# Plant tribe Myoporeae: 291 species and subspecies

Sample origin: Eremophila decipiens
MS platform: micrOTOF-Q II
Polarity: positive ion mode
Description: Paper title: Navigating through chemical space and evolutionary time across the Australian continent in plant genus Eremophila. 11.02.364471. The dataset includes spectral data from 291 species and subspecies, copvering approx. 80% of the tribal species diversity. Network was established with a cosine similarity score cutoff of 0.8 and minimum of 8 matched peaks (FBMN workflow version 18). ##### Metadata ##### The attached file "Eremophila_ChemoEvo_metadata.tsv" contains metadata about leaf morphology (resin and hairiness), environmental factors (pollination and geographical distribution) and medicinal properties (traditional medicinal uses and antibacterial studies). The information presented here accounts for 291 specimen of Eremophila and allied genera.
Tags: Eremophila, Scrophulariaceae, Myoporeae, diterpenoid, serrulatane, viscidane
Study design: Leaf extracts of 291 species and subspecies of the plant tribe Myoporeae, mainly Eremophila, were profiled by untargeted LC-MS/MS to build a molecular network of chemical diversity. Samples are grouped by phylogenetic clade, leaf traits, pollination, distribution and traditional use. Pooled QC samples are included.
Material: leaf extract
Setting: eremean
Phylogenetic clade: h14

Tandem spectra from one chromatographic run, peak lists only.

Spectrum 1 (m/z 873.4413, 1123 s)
small [0-10%]: m/z 177.0467,189.0592,192.0670,203.0672,205.0869,217.0747,219.0955,231.1039,245.1186,259.1298,273.1522,297.1821,317.1989,419.2255,420.2178
large [10-100%]: m/z 191.0708,315.1952,316.1954

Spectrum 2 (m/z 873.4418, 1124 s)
small [0-10%]: m/z 125.1422,177.0597,189.0514,192.0752,203.0670,205.0883,219.1016,231.1029,245.1144,259.1348,260.1390,297.1843,317.2059,412.4921,419.2295
large [10-100%]: m/z 191.0698,315.1945,316.1988

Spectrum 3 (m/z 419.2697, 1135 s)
small [0-10%]: m/z 85.0686,86.0685,103.0727,187.0782,189.1174,201.0863,230.1549,243.1701,257.1911,300.1951
large [10-100%]: m/z 161.0939,191.0709,205.0842,206.0834,219.1001,229.1568,299.2009,317.2034

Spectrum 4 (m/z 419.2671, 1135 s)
small [0-10%]: m/z 161.1039,185.1059,189.0902,191.0684,201.1035,202.1253,219.0976,230.1594,257.1848,271.2044,277.1269,300.2009
large [10-100%]: m/z 85.0663,205.0876,206.0930,229.1550,299.1949,317.2086

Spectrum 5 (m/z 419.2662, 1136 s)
small [0-10%]: m/z 57.0726,159.0774,161.0951,189.1061,205.1521,215.1466,229.1496,271.1982,281.2395,300.2042,317.2178,376.2718
large [10-100%]: m/z 85.0635,191.0650,205.0852,206.0896,219.1058,299.2009

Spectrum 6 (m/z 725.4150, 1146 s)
small [0-10%]: m/z 53.9448,235.1143,317.1944,334.2083,358.2134,377.2261
large [10-100%]: m/z 263.0901,263.1482,315.1956,316.1830,333.2021,357.1986,375.2142,376.2177,393.2261

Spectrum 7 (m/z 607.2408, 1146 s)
large [10-100%]: m/z 607.2574,607.4250

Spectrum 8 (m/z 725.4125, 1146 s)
small [0-10%]: m/z 221.0784,315.2098,334.2008,358.1982,372.3675,377.2155,394.2319
large [10-100%]: m/z 263.0940,333.2012,357.2020,375.2164,376.2191,393.2301

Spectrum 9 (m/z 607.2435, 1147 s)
large [10-100%]: m/z 547.2407

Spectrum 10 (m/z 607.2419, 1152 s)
large [10-100%]: m/z 346.2548,445.1768,547.2342,547.2966,548.2372,579.2884,580.2362,591.7940

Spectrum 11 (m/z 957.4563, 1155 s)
small [0-10%]: m/z 219.0724,221.0802,235.0926,275.1261,275.2182,331.3608,333.1934,334.2021,474.5019,618.2034
large [10-100%]: m/z 207.0663,331.1894,332.1909

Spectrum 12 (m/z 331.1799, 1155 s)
large [10-100%]: m/z 69.0692,83.0848,163.0359,189.0553,201.0539,203.0692,204.0788,207.0650,215.0672,217.0839,219.0624,221.0801,229.0876,231.1311,243.1033,247.0951,257.1192,313.1843

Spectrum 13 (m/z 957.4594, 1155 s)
small [0-10%]: m/z 208.0665,219.0702,221.0800,235.1033,247.0941,248.1384,275.1293,311.1766,314.2036,333.2016,606.6806
large [10-100%]: m/z 207.0654,331.1906,332.1934

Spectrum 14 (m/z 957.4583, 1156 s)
small [0-10%]: m/z 189.0652,208.0683,221.0801,222.0814,235.0928,247.0963,249.1144,249.7453,275.1288,313.1773,313.2309,333.2324
large [10-100%]: m/z 207.0649,331.1906,332.1897

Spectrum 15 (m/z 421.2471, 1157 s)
small [0-10%]: m/z 131.0496,181.0441,189.0605,204.0724,231.1328,245.1338,273.1980,273.2509,334.2081,403.2581
large [10-100%]: m/z 203.0690,207.0614,221.0805,222.0851,259.1275,315.1934,316.2087,333.2100

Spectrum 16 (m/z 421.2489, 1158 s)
small [0-10%]: m/z 131.0533,181.0476,191.0808,207.0653,235.0927,245.1269,260.1420,273.2185,287.1942
large [10-100%]: m/z 71.0489,203.0702,204.0679,221.0805,222.0854,259.1374,315.1974,316.2080,333.2035

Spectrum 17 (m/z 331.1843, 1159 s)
large [10-100%]: m/z 69.0699,163.0400,181.0533,189.0536,201.0547,203.0720,207.0642,215.0738,217.0878,221.0809,229.0864,231.0970,231.1357,235.0912,247.0978,257.1168,275.1236,313.1794

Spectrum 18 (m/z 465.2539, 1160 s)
small [0-10%]: m/z 95.1152,131.0986,191.0651,205.0837,229.1611,247.1109,257.1850,299.2080,317.1713,327.2218
large [10-100%]: m/z 103.0524,131.0495,132.0547

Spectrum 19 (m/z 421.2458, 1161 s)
small [0-10%]: m/z 69.0896,89.0610,181.0509,231.1319,235.0909,245.1405,259.1581,287.1982
large [10-100%]: m/z 203.0704,204.0752,207.0668,217.0797,221.0797,222.0849,315.1923,316.1986,333.2040,403.2277

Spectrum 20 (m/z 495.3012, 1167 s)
small [0-10%]: m/z 79.0668,107.0871,135.1172,208.1063,221.2514,327.1608,329.1833,361.1958,365.3381,495.3011
large [10-100%]: m/z 93.0693,131.0493,153.0877,207.1002,271.1313,299.1582,359.1834,360.1898

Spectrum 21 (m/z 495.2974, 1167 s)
small [0-10%]: m/z 94.0712,121.0688,153.0936,208.0975,231.1001,283.1774,328.1711,467.2575,477.2858
large [10-100%]: m/z 93.0709,131.0518,135.1175,207.1005,271.1329,299.1693,327.1584,359.1841,360.1896

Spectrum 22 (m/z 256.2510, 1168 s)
small [0-10%]: m/z 67.0574,77.0513,116.1121
large [10-100%]: m/z 71.0595,71.0856,74.0594,83.0846,86.0561,88.0760,102.0925,130.1252,144.1416,200.1986

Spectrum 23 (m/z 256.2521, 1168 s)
large [10-100%]: m/z 69.0688,71.0442,74.0596,83.0846,88.0742,97.1035,102.0908,116.1050,128.1035,130.1226,158.1537,217.1147

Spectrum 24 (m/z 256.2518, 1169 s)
small [0-10%]: m/z 67.0524,69.0713,86.0597,86.0990,97.0640,103.1096,121.0998
large [10-100%]: m/z 71.0846,74.0599,88.0759,102.0912,116.1063,130.1231,144.1422,172.1672

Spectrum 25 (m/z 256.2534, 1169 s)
small [0-10%]: m/z 69.0690,86.0560,95.0859,97.1067,102.1206,144.1413,158.1525,172.1646,180.1053
large [10-100%]: m/z 71.0861,74.0608,81.0671,83.0827,85.0994,88.0745,102.0902,116.1035,130.1198

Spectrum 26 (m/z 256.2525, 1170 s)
small [0-10%]: m/z 71.0490,83.0506,83.0842,85.0828,95.0839,97.0659,131.0551,135.1140,144.1587,214.2258
large [10-100%]: m/z 69.0703,71.0863,74.0601,85.1020,88.0760,97.0990,102.0917,116.1057

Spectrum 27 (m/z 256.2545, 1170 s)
large [10-100%]: m/z 74.0593,85.1008,88.0761,102.0910,103.0929,116.1071,119.0484,144.1364

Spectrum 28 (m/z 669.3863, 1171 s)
small [0-10%]: m/z 215.0954,221.0751,353.1049,393.1219,437.1995,463.2333,504.2399,505.3180,524.2717
large [10-100%]: m/z 481.2165,503.2411,505.2602,521.2497,522.2580,523.2634,633.3760,634.3723,651.4044

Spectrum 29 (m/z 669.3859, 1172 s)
small [0-10%]: m/z 392.1323,503.3227,634.5175
large [10-100%]: m/z 353.0963,391.1125,481.2163,503.2421,504.2437,505.2585,521.2526,522.2568,523.2661,524.2733,615.3633,633.3766,634.3850,651.3978,652.3958

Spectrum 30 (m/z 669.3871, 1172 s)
small [0-10%]: m/z 83.0868,327.0898,353.0989,506.2509,524.2844,535.2653,652.3751
large [10-100%]: m/z 391.1187,481.2187,482.2484,503.2462,505.2556,521.2553,522.2530,523.2639,633.3726,634.3881,651.3945

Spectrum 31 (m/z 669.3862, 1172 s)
small [0-10%]: m/z 353.0985,391.1260,482.2302,504.2477,507.2409,535.2720,615.3620
large [10-100%]: m/z 481.2256,503.2490,505.2593,521.2549,522.2617,523.2631,524.2753,633.3811,634.3902,651.3884,652.3919

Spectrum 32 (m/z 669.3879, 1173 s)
small [0-10%]: m/z 504.2535,507.2311,615.3558,615.4472,652.3824
large [10-100%]: m/z 353.1007,391.1283,481.2175,482.2181,503.2496,505.2587,521.2553,522.2538,523.2679,524.2737,633.3786,634.3822,651.3825

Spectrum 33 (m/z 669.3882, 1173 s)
small [0-10%]: m/z 353.0995,391.1220,482.2341,505.2622,615.3737,616.3876,634.4850,651.4738
large [10-100%]: m/z 481.2188,503.2461,521.2523,522.2534,523.2687,524.2613,633.3780,634.3782,651.3834,652.4070

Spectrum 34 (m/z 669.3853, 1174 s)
small [0-10%]: m/z 353.1010,391.1164,481.2156,482.2278,504.2343,507.2710,616.3723
large [10-100%]: m/z 503.2446,505.2542,521.2510,521.3168,522.2542,523.2676,524.2801,633.3774,634.3792,651.3961,652.3926

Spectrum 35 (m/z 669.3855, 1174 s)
small [0-10%]: m/z 109.1007,463.2516,482.2297,504.2411,506.2575,634.5123,652.3928
large [10-100%]: m/z 391.1136,481.2279,503.2429,505.2476,521.2527,522.2568,523.2657,524.2708,633.3796,634.3796,651.3906

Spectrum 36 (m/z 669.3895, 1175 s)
small [0-10%]: m/z 325.0640,353.0935,391.1172,504.2521,615.3632,635.3829,652.3922,653.4126
large [10-100%]: m/z 481.2209,503.2385,505.2622,521.2503,522.2537,523.2664,524.2715,633.3787,634.3738,651.3790

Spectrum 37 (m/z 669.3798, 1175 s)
small [0-10%]: m/z 325.0786,353.0963,391.1213,482.2202,615.3640,616.3408,635.4033,652.3946
large [10-100%]: m/z 481.2183,503.2414,505.2610,521.2529,522.2465,523.2709,524.2670,633.3741,634.3823,651.4045

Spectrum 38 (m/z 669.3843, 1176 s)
small [0-10%]: m/z 391.1143,482.2269,504.2410,524.2719,578.3216,615.3494,633.5338,652.3889
large [10-100%]: m/z 481.2265,503.2442,505.2517,521.2515,522.2517,523.2698,523.3474,633.3759,634.3828,651.3870

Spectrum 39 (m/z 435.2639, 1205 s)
small [0-10%]: m/z 204.0701,217.0815,245.1659
large [10-100%]: m/z 85.0645,103.0753,181.0498,189.0522,203.0696,205.0749,207.0641,221.0802,222.0850,235.1097,259.1335,315.1967,316.1961,333.2087,334.2083

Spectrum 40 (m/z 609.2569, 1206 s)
large [10-100%]: m/z 236.1066,422.1782,578.2305,591.2754

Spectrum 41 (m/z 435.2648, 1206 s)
small [0-10%]: m/z 204.0755,207.0640,217.0875,245.1132,245.1409,259.1730,273.1900,417.2599
large [10-100%]: m/z 85.0640,103.0766,203.0713,221.0802,222.0896,259.1318,315.1926,316.2112,333.2096,334.2030

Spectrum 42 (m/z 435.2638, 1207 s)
small [0-10%]: m/z 57.0691,103.0753,181.0486,217.0866,245.1563,259.1312,273.1891,287.1928,316.2035,334.2118
large [10-100%]: m/z 85.0640,203.0681,207.0681,221.0814,222.0829,259.1666,315.1948,333.2057

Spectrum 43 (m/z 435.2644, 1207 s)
small [0-10%]: m/z 189.0540,217.0863,231.1167,245.1510,259.1325,273.1819,287.2014,334.2132,417.2829
large [10-100%]: m/z 85.0641,103.0764,203.0746,207.0649,221.0822,222.0827,315.1958,316.2005,333.2047

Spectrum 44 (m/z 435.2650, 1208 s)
small [0-10%]: m/z 217.0871,245.1147,245.1596,259.1318,273.1814,277.1389,287.2055
large [10-100%]: m/z 85.0636,103.0734,203.0691,207.0671,221.0810,222.0841,235.0972,315.1931,316.2030,333.2049,334.2101

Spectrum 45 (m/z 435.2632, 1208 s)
small [0-10%]: m/z 181.0532,217.0834,231.0973,245.1169,287.2116
large [10-100%]: m/z 85.0652,103.0765,203.0685,207.0642,221.0803,222.0844,259.1306,259.1682,315.1950,316.1976,333.2076,334.2074,417.2814

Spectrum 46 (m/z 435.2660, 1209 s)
small [0-10%]: m/z 181.0545,205.0804,217.0881,259.1525,287.2020,316.2000,316.2352,334.2116,417.2688
large [10-100%]: m/z 85.0648,103.0750,203.0695,207.0624,221.0824,222.0829,235.0971,315.1955,333.2042

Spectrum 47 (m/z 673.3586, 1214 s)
small [0-10%]: m/z 93.0670,203.0816,207.0990,215.0705,229.0797,231.0998,243.0893,331.1755,344.1825,362.2617,641.2933,656.3677
large [10-100%]: m/z 329.1743,330.1711,359.1844,360.1876,361.1998,362.1953

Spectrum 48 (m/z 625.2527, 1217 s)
large [10-100%]: m/z 538.2603,571.4515

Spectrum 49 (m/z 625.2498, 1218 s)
large [10-100%]: m/z 565.2369,581.3185,607.2617

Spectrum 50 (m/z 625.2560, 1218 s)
small [0-10%]: m/z 374.1674,521.2524,538.2521,565.2419,565.3398,566.2526,586.9260,587.3969,607.2566,608.2451
large [10-100%]: m/z 625.2646

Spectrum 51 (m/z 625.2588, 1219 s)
large [10-100%]: m/z 111.0875,335.1938,352.1886,493.2289,538.2635,565.2369,565.3123,566.2416,569.4115,582.2755,607.2476

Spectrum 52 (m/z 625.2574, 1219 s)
small [0-10%]: m/z 93.0671,97.1110,249.1833,434.0000,538.2547,539.2625,565.2424,566.2573,581.2691,607.2532
large [10-100%]: m/z 625.2645

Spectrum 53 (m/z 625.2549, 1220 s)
small [0-10%]: m/z 521.2524,539.2575,547.2264,554.5817,565.2535,566.3155,574.4169,581.2929,607.2342,607.3049
large [10-100%]: m/z 538.2551,625.2638

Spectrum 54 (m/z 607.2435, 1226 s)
large [10-100%]: m/z 250.1577,490.8714,547.2256,547.2971

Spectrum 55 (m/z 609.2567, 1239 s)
small [0-10%]: m/z 201.1748,549.2513,550.2322,593.2689,594.2454
large [10-100%]: m/z 531.2391,532.2409,559.2386,591.2562,592.2513

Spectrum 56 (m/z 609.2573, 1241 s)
small [0-10%]: m/z 176.1087,277.2291,504.3463,515.2401,550.2535,593.2932
large [10-100%]: m/z 531.2467,549.2497,559.2566,591.2625,592.2675

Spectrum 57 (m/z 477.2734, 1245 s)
small [0-10%]: m/z 222.0877,245.0892,259.1331,375.2800,460.2822
large [10-100%]: m/z 85.0667,221.0828,231.1098,259.1649,263.0924,315.1976,316.2004,333.2048,334.2043,357.2061,358.2110,375.2185,459.2689

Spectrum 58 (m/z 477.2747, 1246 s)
small [0-10%]: m/z 203.0743,246.0879,273.1926,334.2122
large [10-100%]: m/z 85.0643,221.0816,245.0781,259.1284,259.1735,263.0902,315.1954,316.2079,333.2059,357.2063,358.2104,375.2126,459.2704,460.2831

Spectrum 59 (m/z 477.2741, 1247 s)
small [0-10%]: m/z 205.0821,259.1323,259.1735,273.1931,334.2076,460.2939
large [10-100%]: m/z 85.0640,221.0827,245.0747,245.1538,263.0920,315.1953,316.2054,333.2081,357.2031,358.2046,375.2173,459.2802

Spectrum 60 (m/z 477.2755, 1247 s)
small [0-10%]: m/z 203.0710,217.0860,245.1539,264.0913,334.2133,460.2811
large [10-100%]: m/z 85.0647,221.0829,245.0811,259.1534,263.0877,315.1959,316.2010,333.2050,357.2054,358.2141,375.2215,459.2709

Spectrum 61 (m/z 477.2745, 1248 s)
small [0-10%]: m/z 259.1274,264.0892,301.1336,334.2050,376.2179,417.2562,460.2852
large [10-100%]: m/z 85.0650,221.0805,245.0835,263.0941,315.1957,316.2004,333.2062,357.2061,358.2060,375.2217,459.2751

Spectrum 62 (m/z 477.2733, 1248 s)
small [0-10%]: m/z 235.0984,245.0802,264.0905,459.3605,460.2798
large [10-100%]: m/z 85.0654,221.0800,259.1320,263.0930,315.1927,316.1989,333.2075,334.2094,357.2051,358.2110,375.2134,376.2180,459.2749

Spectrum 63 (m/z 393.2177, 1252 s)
small [0-10%]: m/z 204.0960,207.0627,209.1288,259.1247,316.1933,333.2037,357.2159,357.2712
large [10-100%]: m/z 203.0670,221.0773,315.1975,375.2099,376.2569,377.2617

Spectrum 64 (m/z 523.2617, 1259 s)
small [0-10%]: m/z 103.0519,132.0554,149.0586,189.0980,221.0838,263.1280,333.2210
large [10-100%]: m/z 131.0491,315.1923,357.2024,505.2597

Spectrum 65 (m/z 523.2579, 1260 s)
small [0-10%]: m/z 77.0381,103.0566,180.1785,217.1010,221.0812,221.1143,245.0891,263.0876,264.1038,333.2065,337.2585,358.2241,505.2592,506.2558
large [10-100%]: m/z 131.0491,132.0507,315.1935,357.2092

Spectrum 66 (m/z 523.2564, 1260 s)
small [0-10%]: m/z 61.9676,103.0553,221.0793,245.0791,263.0950,316.1742,333.2066,357.2052,358.2037,375.1501,375.2339,505.2602,506.2660,520.8071
large [10-100%]: m/z 131.0504,132.0537,315.1942

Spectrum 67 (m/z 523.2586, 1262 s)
small [0-10%]: m/z 103.0594,104.0557,221.0812,245.0820,259.1324,263.0910,263.2229,315.1959,316.1959,333.2011,358.2087,375.1095,375.2181,505.2471,506.2442
large [10-100%]: m/z 131.0492,132.0518,357.2050

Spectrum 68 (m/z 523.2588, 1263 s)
small [0-10%]: m/z 103.0523,133.0579,221.0793,222.0908,245.0944,259.1281,263.0917,315.1923,316.2182,333.2051,358.2311,375.2128,505.2584,506.2491,506.3131
large [10-100%]: m/z 131.0484,132.0500,357.2074

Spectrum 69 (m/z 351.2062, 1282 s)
small [0-10%]: m/z 69.0711,109.0987,137.1585,151.0423,165.0550,177.0871,181.0552,190.0590,191.0734,205.0814,333.2090
large [10-100%]: m/z 189.0544,203.0723,204.0707,207.0647,217.0818,221.0796,315.1938

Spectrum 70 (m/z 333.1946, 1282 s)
small [0-10%]: m/z 69.0741,111.1153,161.1000,163.0394,164.0749,175.0817,187.0786,189.0934,191.0764,204.0646,213.1339,231.0977
large [10-100%]: m/z 189.0530,203.0695,205.0830,217.0796,221.0807,315.1844

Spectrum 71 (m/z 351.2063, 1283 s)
small [0-10%]: m/z 137.0561,163.0360,181.0531,205.0835,222.0770,231.1027,232.1346,316.2003,333.2127
large [10-100%]: m/z 165.0532,189.0574,203.0703,204.0748,207.0644,217.0855,221.0808,235.0975,315.1933

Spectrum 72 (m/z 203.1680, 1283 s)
large [10-100%]: m/z 67.0560,69.0689,81.0699,91.0532,93.0695,95.0856,105.0699,107.0846,109.1012,119.0857,121.1018,131.0865,133.1024,145.1001,147.1159,148.1228,161.1352,173.1273

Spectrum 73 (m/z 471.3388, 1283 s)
small [0-10%]: m/z 135.1257,157.1170,193.1787,206.0853,247.1623,335.2285
large [10-100%]: m/z 81.0695,137.1328,205.0841,317.2065,317.2516

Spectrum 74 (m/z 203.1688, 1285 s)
large [10-100%]: m/z 67.0540,69.0691,81.0701,91.0538,93.0685,95.0849,105.0690,106.0731,107.0844,109.1007,117.0693,119.0846,121.1012,131.0851,133.1007,145.1005,147.1181,161.1310
